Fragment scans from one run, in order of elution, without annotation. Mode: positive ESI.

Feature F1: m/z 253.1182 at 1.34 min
High: m/z 175.086; 193.060; 165.099; 253.119
Mid: m/z 162.078; 161.070; 189.099; 123.091; 235.108; 163.121; 122.060; 147.091; 163.084; 148.039; 177.102; 121.075; 176.034; 194.061; 167.082; 179.116; 195.116; 149.067; 234.158; 205.096; 133.076; 190.100; 207.111; 166.102; 175.125; 187.092; 150.051; 217.094; 141.100; 120.047; 167.116; 237.131

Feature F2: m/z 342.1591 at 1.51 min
High: m/z 323.159; 134.093; 255.137; 146.079; 147.087
Mid: m/z 239.111; 178.081; 208.098; 276.128; 177.081; 213.126; 340.157; 95.050; 211.108; 166.055; 124.076; 324.165; 235.107; 283.129; 243.112; 98.974; 166.102; 171.102; 121.076; 196.073; 150.073; 163.040; 201.155; 150.055; 150.099; 251.135; 256.142; 280.129; 163.119; 165.104; 190.102

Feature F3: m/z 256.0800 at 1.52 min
High: m/z 146.059; 164.069; 130.049; 193.099; 118.064; 125.073; 123.052; 238.117; 181.132; 110.057; 163.124; 149.075; 163.084; 194.084; 221.159; 219.072; 194.046; 152.078; 114.055; 237.090; 195.107; 151.082; 196.097; 237.127; 96.042; 151.043; 220.065; 124.038
Mid: m/z 168.071; 109.068; 120.082; 124.096; 153.099; 154.049; 108.043; 111.044

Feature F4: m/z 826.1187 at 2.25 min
High: m/z 622.029
Mid: m/z 188.070; 205.097; 623.030
Low: m/z 189.074; 146.059; 206.099; 624.034

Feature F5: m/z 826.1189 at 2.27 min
High: m/z 622.029
Mid: m/z 188.070; 205.096; 623.031
Low: m/z 189.073; 146.060; 624.033; 206.098

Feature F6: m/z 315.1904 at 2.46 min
High: m/z 315.189; 184.112; 240.101; 194.096
Mid: m/z 168.080; 193.133; 194.126; 180.088; 211.150; 297.176; 222.095; 182.097; 299.143; 313.212; 208.095; 151.123; 173.062; 241.143; 150.093; 161.101; 178.085; 255.163; 175.090; 151.085; 154.067; 108.048; 172.099; 162.091; 213.081; 145.074; 180.154; 177.139; 181.098; 185.115; 246.111; 181.087

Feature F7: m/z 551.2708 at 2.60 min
High: m/z 251.138; 163.039
Mid: m/z 234.112; 252.141; 164.041
Low: m/z 264.085; 266.100; 222.076; 246.076; 239.105; 299.122; 221.091; 204.099; 248.095; 236.096; 194.082; 89.110; 223.079; 196.094; 235.118; 178.086; 224.093

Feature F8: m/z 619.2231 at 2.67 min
High: m/z 540.005; 477.988
Mid: m/z 321.105; 558.017; 393.971; 413.977; 475.991; 455.989; 415.974; 351.955; 331.952; 541.011
Low: m/z 457.983; 289.940; 125.989; 353.958; 354.943; 251.140; 261.083; 322.113; 290.927; 269.939; 287.943; 559.023; 333.949; 414.967; 373.961; 395.966; 274.931; 163.040; 391.977; 332.947; 123.996; 254.928; 602.035; 168.004

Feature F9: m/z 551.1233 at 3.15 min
High: m/z 163.038
Mid: m/z 145.027; 135.043; 164.040; 393.047
Low: m/z 273.026; 429.070; 231.019; 411.058; 218.993; 179.097; 331.074; 523.078; 237.007; 412.076; 238.006; 365.060; 347.050; 524.075; 287.031; 130.046; 388.141; 145.051; 532.191; 394.044; 474.174; 372.109; 425.238; 375.040; 143.002; 249.036; 314.122; 347.002; 517.206; 179.017; 331.019

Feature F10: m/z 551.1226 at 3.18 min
High: m/z 163.039
Mid: m/z 145.027; 135.044; 164.039; 429.064; 411.060; 393.051; 349.025
Low: m/z 117.032; 331.049; 430.072; 236.999; 255.012; 375.037; 549.096; 200.988; 240.139; 273.029; 89.038; 536.209; 122.066; 434.829; 245.151; 229.163; 251.023; 347.035; 412.062; 315.014; 218.997; 252.973; 377.087; 186.986; 505.062; 376.036; 179.062; 194.999

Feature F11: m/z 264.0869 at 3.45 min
High: m/z 178.108; 205.097; 84.079; 177.100; 247.146; 246.075; 147.091; 135.091
Mid: m/z 148.077; 173.108; 162.093; 220.093; 175.123; 219.117; 161.108; 135.047; 248.185; 174.101; 201.101; 189.097; 138.061; 136.094; 133.077; 145.079; 200.094; 159.092; 163.039; 203.123; 95.062; 163.090; 166.088; 103.075; 145.143; 176.092; 181.147; 131.072

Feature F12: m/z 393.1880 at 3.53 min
High: m/z 191.081; 393.188; 288.135; 289.118; 331.138; 148.075
Mid: m/z 146.059; 175.086; 245.126; 391.193; 203.077; 332.137; 219.073; 375.152; 215.119; 330.191; 149.070; 174.054; 273.127; 243.115; 306.145; 134.059; 316.127; 317.110; 232.095; 163.037; 153.088; 162.089; 247.148; 332.173; 359.134; 341.121; 149.107; 135.094; 267.135; 194.131

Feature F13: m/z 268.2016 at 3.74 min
High: m/z 201.139; 181.133; 159.088; 133.073; 231.153; 123.091; 137.070; 176.094; 203.116; 177.137; 147.089
Mid: m/z 175.120; 221.128; 190.085; 171.088; 173.106; 146.084; 160.095; 121.076; 148.099; 178.140; 163.088; 145.074; 209.131; 189.137; 135.087; 149.110; 233.165; 251.145; 163.125; 161.106; 161.070; 172.114; 134.084; 202.093; 122.083

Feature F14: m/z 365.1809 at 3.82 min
High: m/z 365.182; 136.073; 305.159; 111.044; 363.190; 349.135
Mid: m/z 363.174; 219.115; 290.147; 251.136; 227.127; 246.114; 191.114; 193.096; 142.051; 274.159; 201.099; 161.072; 202.125; 261.120; 249.091; 347.121; 114.054; 279.092; 348.194; 120.081; 114.100; 215.078; 218.091; 233.130; 259.097; 287.171; 192.079; 198.112; 303.135; 347.177

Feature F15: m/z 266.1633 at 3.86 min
High: m/z 123.045
Mid: m/z 222.113; 112.112; 165.055
Low: m/z 124.047; 223.116; 129.138; 84.081; 137.059; 105.033

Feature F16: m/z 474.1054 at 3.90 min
High: m/z 195.011
Mid: m/z 147.044; 472.210; 222.116; 188.070; 163.133; 276.110; 209.126; 264.124; 218.091; 270.125; 130.087; 342.181; 197.088; 163.037; 275.139; 288.118; 128.077; 178.094; 196.016; 199.081
Low: m/z 243.079; 253.159; 250.117; 459.200; 201.099; 153.143; 266.130; 293.102; 471.218; 261.114; 317.130; 372.199; 181.105; 340.126; 317.060

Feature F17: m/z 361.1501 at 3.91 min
High: m/z 232.107
Mid: m/z 163.037; 253.152; 205.101; 345.148; 231.116; 233.113; 259.106; 215.118
Low: m/z 146.069; 359.165; 173.069; 276.136; 163.127; 316.169; 216.120; 176.071; 277.115; 277.165; 229.099; 234.115; 192.099; 272.131; 345.159; 189.104; 301.123; 130.044; 216.064; 328.132; 212.084; 238.100; 119.059; 98.057; 188.129; 218.100; 278.136

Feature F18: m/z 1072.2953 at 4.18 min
High: m/z 167.034; 147.044; 293.102
Mid: m/z 459.128; 335.075; 258.043; 420.096; 329.087; 317.064; 294.105
Low: m/z 168.037; 414.120; 214.053; 275.090; 169.048; 277.069; 295.082; 213.089; 185.044; 209.043; 232.064; 460.133; 111.043; 148.046; 284.078; 1072.294; 479.117; 313.090; 336.077; 311.075; 237.039; 257.082; 231.102; 259.055; 780.202; 211.024

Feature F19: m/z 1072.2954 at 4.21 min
High: m/z 147.043; 167.034; 293.103
Mid: m/z 335.075; 317.064; 459.130; 294.103; 258.046; 275.091; 214.053; 347.077; 232.062; 336.078; 414.118; 420.094; 329.086; 168.039; 209.044; 148.049
Low: m/z 318.072; 257.079; 169.052; 284.081; 1055.280; 365.088; 396.107; 295.082; 460.128; 576.169; 1054.273; 479.113; 259.050; 549.138; 167.076; 892.236; 185.047

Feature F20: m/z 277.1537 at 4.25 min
High: m/z 277.155
Mid: m/z 145.075; 275.142; 161.105; 189.132; 110.072; 127.043; 235.141; 231.112; 147.090; 110.057; 149.074; 173.108; 118.066; 183.095; 146.092; 188.117; 218.116; 174.115; 220.126; 132.075; 219.149; 261.154; 185.068; 259.146; 187.120; 207.115; 234.119; 221.127; 186.089; 175.089; 214.114; 163.086; 136.097; 153.087; 223.105

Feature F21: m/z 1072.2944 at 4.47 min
High: m/z 167.034; 293.102; 147.044
Mid: m/z 459.127; 335.076; 258.043; 294.105; 168.037; 275.091; 329.086
Low: m/z 148.047; 460.131; 277.070; 317.064; 257.078; 420.096; 111.043; 169.049; 185.043; 209.043; 211.024; 213.089; 231.102; 336.077; 295.080; 414.122; 259.055; 235.060; 151.038; 284.080; 299.076; 232.063; 237.041; 1072.294; 313.092; 214.053

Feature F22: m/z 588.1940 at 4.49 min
High: m/z 147.044
Mid: m/z 293.102; 211.069; 317.065; 278.087; 194.045; 148.049; 213.090; 331.079; 260.078; 177.048; 111.044; 175.117
Low: m/z 261.083; 325.065; 164.086; 165.058; 259.088; 303.056; 169.051; 145.023; 185.091; 479.108; 318.070; 136.071; 196.076; 412.199; 427.150; 147.084; 426.155; 211.099; 182.047; 220.062; 275.095; 278.140; 586.285

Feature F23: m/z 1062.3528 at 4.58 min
High: m/z 317.064
Mid: m/z 933.263; 771.213; 479.118; 934.266; 318.067; 1062.353; 772.216; 293.099
Low: m/z 147.042; 935.271; 480.121; 444.127; 319.070; 773.221; 112.087; 257.083; 481.118

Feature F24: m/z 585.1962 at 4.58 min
High: m/z 147.043
Mid: m/z 148.049; 177.052; 317.065; 180.094; 163.034; 281.118; 129.055; 170.073
Low: m/z 303.049; 367.079; 293.101; 323.113; 569.203; 201.104; 240.145; 269.118; 193.104; 209.089; 255.131; 314.141; 583.235; 109.031; 509.238; 111.045; 132.085; 409.094; 450.168; 498.186; 286.142; 191.068; 439.181; 99.046; 185.042; 316.109; 301.146

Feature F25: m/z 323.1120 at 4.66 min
High: m/z 145.027; 177.053
Mid: m/z 163.036; 117.032; 149.057; 146.028
Low: m/z 178.055; 194.079; 148.109; 162.030; 118.035; 235.111; 135.043; 308.173; 321.179; 147.089; 220.110; 237.160; 173.067; 97.065; 99.044; 234.113; 86.109; 108.041; 111.080; 207.114; 307.213; 153.109; 175.077; 98.027; 147.068; 84.040; 97.029; 217.090; 145.066; 189.146

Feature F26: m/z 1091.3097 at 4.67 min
High: m/z 317.065
Mid: m/z 933.265; 479.116; 771.212; 934.266; 318.067; 772.214; 293.100; 480.119
Low: m/z 935.268; 641.170; 147.044; 415.073; 319.070; 773.222; 303.048; 642.178; 294.100

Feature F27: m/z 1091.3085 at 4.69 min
High: m/z 317.065
Mid: m/z 479.117; 933.263; 293.103; 771.211; 147.044; 772.209; 318.068; 934.264; 935.268; 303.046; 480.118
Low: m/z 319.070; 641.175; 257.079; 294.109; 329.065; 415.073; 788.217; 1089.328; 168.036; 801.214; 642.190; 275.092; 963.284; 187.079; 476.122; 773.219; 301.069; 964.288; 335.068; 178.055; 477.110; 177.050; 800.250; 640.190

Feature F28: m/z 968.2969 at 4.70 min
High: m/z 209.044; 317.065; 335.076; 163.038
Mid: m/z 309.096; 167.033; 318.068; 479.118; 933.266; 336.080; 771.211; 310.100; 210.046
Low: m/z 293.102; 147.044; 164.040; 772.220; 229.086; 111.044; 480.118; 359.081; 934.271; 273.076; 168.035; 949.258; 319.074; 169.045; 303.048; 145.027; 377.085; 787.201; 275.055; 233.041; 181.050; 189.054; 294.105

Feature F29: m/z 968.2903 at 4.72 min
High: m/z 317.064
Mid: m/z 335.075; 209.042; 163.038; 933.263; 147.043; 479.117; 771.212; 293.101; 167.032; 309.096; 318.068; 772.217
Low: m/z 934.270; 336.080; 303.055; 480.119; 275.094; 210.047; 463.127; 310.096; 319.078; 401.085; 229.088; 788.216; 331.079; 195.030; 153.018; 787.184; 317.127; 773.218; 949.231; 966.294; 294.104; 329.061; 148.051

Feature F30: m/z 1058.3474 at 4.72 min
High: m/z 317.064; 444.128; 293.101; 933.264
Mid: m/z 1058.344; 147.044; 604.200; 588.169; 426.116; 771.212; 606.184; 479.119; 445.128; 318.074; 442.151; 934.275; 589.168; 768.252; 318.088
Low: m/z 480.116; 605.204; 303.052; 294.106; 427.116; 316.118; 607.193; 766.254; 165.060; 772.223; 769.238; 148.047; 446.139; 443.144; 231.099; 898.277; 129.051

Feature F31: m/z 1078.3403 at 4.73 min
High: m/z 317.068; 293.102
Mid: m/z 147.043; 479.115; 771.214; 624.196; 444.128; 919.251; 329.064; 1078.330; 303.047; 934.270; 318.073; 462.139; 933.265; 458.141; 786.246; 772.201; 321.057; 335.082; 622.186; 480.123; 323.111; 465.095; 898.298; 294.109; 114.102; 116.068; 1076.331; 783.219; 784.228; 407.073; 772.245; 463.140; 301.075; 1075.361

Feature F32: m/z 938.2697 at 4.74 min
High: m/z 317.065; 318.069
Mid: m/z 321.060; 147.044; 293.101; 319.070; 303.048; 195.028; 772.217; 153.017
Low: m/z 479.118; 773.216; 480.118; 934.265; 935.277; 322.064; 148.046; 294.105; 774.226; 304.053; 320.076; 936.270; 275.090; 196.030; 771.211; 213.093; 481.125; 465.100; 127.038; 775.220; 323.064; 758.201; 318.131; 167.032; 128.050; 257.078

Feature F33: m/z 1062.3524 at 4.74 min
High: m/z 317.065
Mid: m/z 293.101; 933.261; 444.129; 479.122; 147.044; 771.211; 410.049; 426.114; 318.065; 1062.354; 934.271; 772.212; 1059.358; 604.201; 1058.339; 445.125; 1060.356; 480.117; 287.053; 331.081; 294.103
Low: m/z 257.079; 303.045; 148.047; 428.058; 442.147; 588.171; 773.216; 606.199; 935.292; 275.094; 213.088; 411.057; 898.266; 319.074

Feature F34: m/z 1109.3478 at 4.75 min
High: m/z 347.076; 317.064
Mid: m/z 329.064; 293.101; 147.044; 348.079; 933.263; 479.119; 167.031; 771.216; 318.066; 491.134
Low: m/z 303.051; 653.174; 815.240; 287.058; 480.118; 639.182; 490.169; 331.078; 934.267; 275.091; 457.077; 178.090; 177.051; 320.106; 654.183; 655.190; 209.050; 493.132; 784.219; 330.066; 816.272; 148.045; 457.230; 949.185

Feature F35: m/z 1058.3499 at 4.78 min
High: m/z 147.045; 317.066; 293.103; 442.148; 1058.351
Mid: m/z 771.210; 933.265; 479.114; 443.150; 604.197; 294.104; 772.221; 934.257; 318.069; 424.185; 357.094; 768.241; 426.117; 896.284; 586.192; 400.140; 424.101; 444.128; 163.040; 309.094
Low: m/z 1056.346; 461.104; 343.085; 544.174; 167.030; 148.050; 276.093; 86.026; 605.206; 766.237; 897.320

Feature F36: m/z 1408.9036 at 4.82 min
High: m/z 317.066; 933.264
Mid: m/z 479.118; 934.268; 771.212; 318.069; 772.215; 935.269
Low: m/z 480.122; 773.219; 319.072; 936.279

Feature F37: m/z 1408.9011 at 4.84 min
High: m/z 317.066
Mid: m/z 933.264; 771.211; 479.118; 934.268; 318.069; 772.216
Low: m/z 935.272; 480.120; 773.219; 319.070; 936.273

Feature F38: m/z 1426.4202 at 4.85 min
High: m/z 317.066; 933.263
Mid: m/z 934.268; 479.118; 771.211; 318.069; 772.218; 935.270
Low: m/z 480.119; 773.218; 963.270; 335.075; 936.276; 319.070; 973.259; 801.229; 481.126; 293.103; 964.274; 974.251; 937.280

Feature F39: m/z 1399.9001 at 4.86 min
High: m/z 317.066; 933.263
Mid: m/z 771.210; 934.264; 479.117; 318.068; 772.210; 935.277; 480.120
Low: m/z 773.210; 319.070; 147.044; 283.149; 335.075; 294.102; 448.236; 769.270; 339.190; 919.283; 445.210; 936.271; 293.103; 295.107; 357.011; 749.240; 167.031; 448.118; 1072.397; 609.133; 937.272; 345.201; 370.109; 185.177; 916.446; 349.258; 400.141

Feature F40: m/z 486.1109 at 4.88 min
High: m/z 147.044; 317.065
Mid: m/z 209.040; 167.033; 168.034; 327.124; 185.049; 483.263; 359.962; 122.086; 335.078; 130.051; 254.125; 318.070; 181.047; 283.116; 136.987; 164.111; 355.221; 277.136; 218.112; 231.113; 196.099; 124.989; 144.975; 151.039; 167.085; 182.060; 197.127; 469.148; 121.078; 162.107; 188.074; 333.204; 151.088; 225.148

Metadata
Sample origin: Solanum tuberosum
Acquired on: maXis Impact
Flesh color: Purple
Method: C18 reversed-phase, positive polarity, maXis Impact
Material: potato tuber
Strain: Purple Majesty
Treatment: Fries
Data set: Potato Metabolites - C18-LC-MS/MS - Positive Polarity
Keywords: Potato metabolites
